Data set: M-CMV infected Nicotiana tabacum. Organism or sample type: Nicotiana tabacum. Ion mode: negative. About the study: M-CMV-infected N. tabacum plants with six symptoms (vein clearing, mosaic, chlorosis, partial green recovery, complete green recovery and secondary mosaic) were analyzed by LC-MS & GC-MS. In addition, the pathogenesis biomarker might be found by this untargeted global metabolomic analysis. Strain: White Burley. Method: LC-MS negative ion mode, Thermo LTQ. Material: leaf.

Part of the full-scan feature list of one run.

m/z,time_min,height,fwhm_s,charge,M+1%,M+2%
137.9,0.64,2.7e4,2,-,-,-
236.9,0.64,2.6e4,2,-,-,-
336.8,0.64,1.9e4,2,-,-,-
292.1,0.64,1.2e4,2,-,-,-
237.9,0.64,9.8e3,3,-,-,-
335.9,0.64,9.0e3,2,-,-,-
436.7,0.64,8.2e3,2,-,-,-
338.9,0.64,7.9e3,2,-,-,-
940.4,0.64,7.8e3,4,-,-,-
464.8,0.65,1.6e4,3,-,-,-
438.8,0.65,9.9e3,2,-,-,-
437.8,0.65,9.4e3,3,-,-,-
676.7,0.65,7.4e3,2,1,65,-
538.6,0.65,7.3e3,2,-,-,-
162.9,0.65,3.7e5,2,1,7,10
162.0,0.65,2.5e5,2,-,-,-
263.8,0.65,7.7e4,2,-,-,-
262.8,0.65,7.4e4,2,-,-,-
261.9,0.65,5.4e4,2,-,-,-
364.9,0.65,3.6e4,2,-,-,-
363.7,0.65,3.4e4,2,-,-,-
465.8,0.65,3.2e4,2,1,22,-
260.9,0.65,3.2e4,3,-,-,-
361.8,0.65,1.9e4,3,-,-,-
566.8,0.65,1.7e4,2,1,44,-
360.9,0.65,1.4e4,3,-,-,-
501.8,0.65,1.3e4,2,-,-,-
565.6,0.65,1.2e4,2,-,-,-
603.8,0.65,1.2e4,2,-,-,-
666.7,0.65,1.2e4,2,-,-,-
768.7,0.65,1.1e4,2,-,-,-
467.8,0.65,1.1e4,2,-,-,-
400.8,0.65,1.1e4,3,-,-,-
502.9,0.65,1.1e4,3,-,-,-
399.9,0.65,9.3e3,3,-,-,-
871.6,0.65,9.0e3,2,1,65,-
500.8,0.65,8.9e3,2,-,-,-
869.7,0.65,8.9e3,3,-,-,-
769.7,0.65,8.9e3,4,1,53,-
462.7,0.65,8.5e3,2,-,-,-
704.6,0.65,7.8e3,3,1,66,-
123.9,0.66,7.2e5,3,1,15,1
246.1,0.66,3.0e4,2,-,-,-
362.9,0.66,2.4e4,4,-,-,-
108.0,0.66,2.2e4,4,-,-,-
245.0,0.66,2.0e4,2,-,-,-
208.1,0.66,2.0e4,2,-,-,-
152.1,0.66,7.5e3,2,-,-,-
145.0,0.67,2.1e5,2,-,-,-
249.1,0.67,1.1e5,2,1,8,-
287.0,0.67,2.4e4,3,1,28,16
285.2,0.67,1.6e4,4,-,-,-
324.1,0.67,1.2e4,3,-,-,-
280.0,0.67,1.2e4,4,-,-,-
387.0,0.67,8.4e3,6,-,-,-
386.1,0.67,8.2e3,5,-,-,-
449.0,0.67,7.8e3,4,-,-,-
332.2,0.67,6.3e4,2,1,22,-
286.1,0.67,3.5e4,2,-,-,-
118.2,0.67,3.3e4,3,-,-,-
370.0,0.67,2.8e4,2,-,-,-
410.0,0.67,1.8e4,2,-,-,-
268.1,0.67,1.6e4,4,-,-,-
305.3,0.67,1.5e4,2,1,23,-
248.0,0.67,1.2e4,3,-,-,-
318.1,0.67,1.2e4,2,-,-,-
549.9,0.67,1.1e4,4,-,-,-
329.3,0.67,1.1e4,3,-,-,-
322.1,0.67,1.0e4,4,-,-,-
349.1,0.67,8.1e3,3,1,36,-
597.1,0.67,7.8e3,5,-,-,-
396.1,0.67,7.7e3,6,-,-,-
186.1,0.68,8.0e5,3,1,9,4
185.3,0.68,2.1e5,3,-,-,-
366.1,0.68,1.4e5,2,1,22,-
373.1,0.68,1.1e5,2,1,24,8
404.1,0.68,5.8e4,2,1,19,12
325.1,0.68,5.4e4,2,1,17,7
372.3,0.68,5.4e4,2,-,-,-
411.1,0.68,4.8e4,2,1,18,13
149.1,0.68,3.9e4,5,-,-,-
184.2,0.68,3.3e4,3,-,-,-
222.1,0.68,3.2e4,3,-,-,-
232.1,0.68,3.0e4,3,-,-,-
224.1,0.68,2.6e4,3,-,-,-
341.2,0.68,2.4e4,2,1,25,22
167.1,0.68,2.4e4,3,-,-,-
105.1,0.68,2.2e4,4,-,-,-
410.1,0.68,1.6e4,3,-,-,-
371.1,0.68,1.6e4,3,-,-,-
102.1,0.68,1.6e4,6,-,-,-
331.3,0.68,1.6e4,2,-,-,-
168.2,0.68,1.5e4,3,1,16,11
403.2,0.68,1.5e4,3,-,-,-
88.1,0.68,1.2e4,7,-,-,-
166.2,0.68,9.8e3,4,-,-,-
230.0,0.68,9.5e3,2,-,-,-
104.1,0.68,9.0e3,5,-,-,-
284.2,0.68,8.9e3,6,-,-,-
381.0,0.68,8.4e3,4,-,-,-
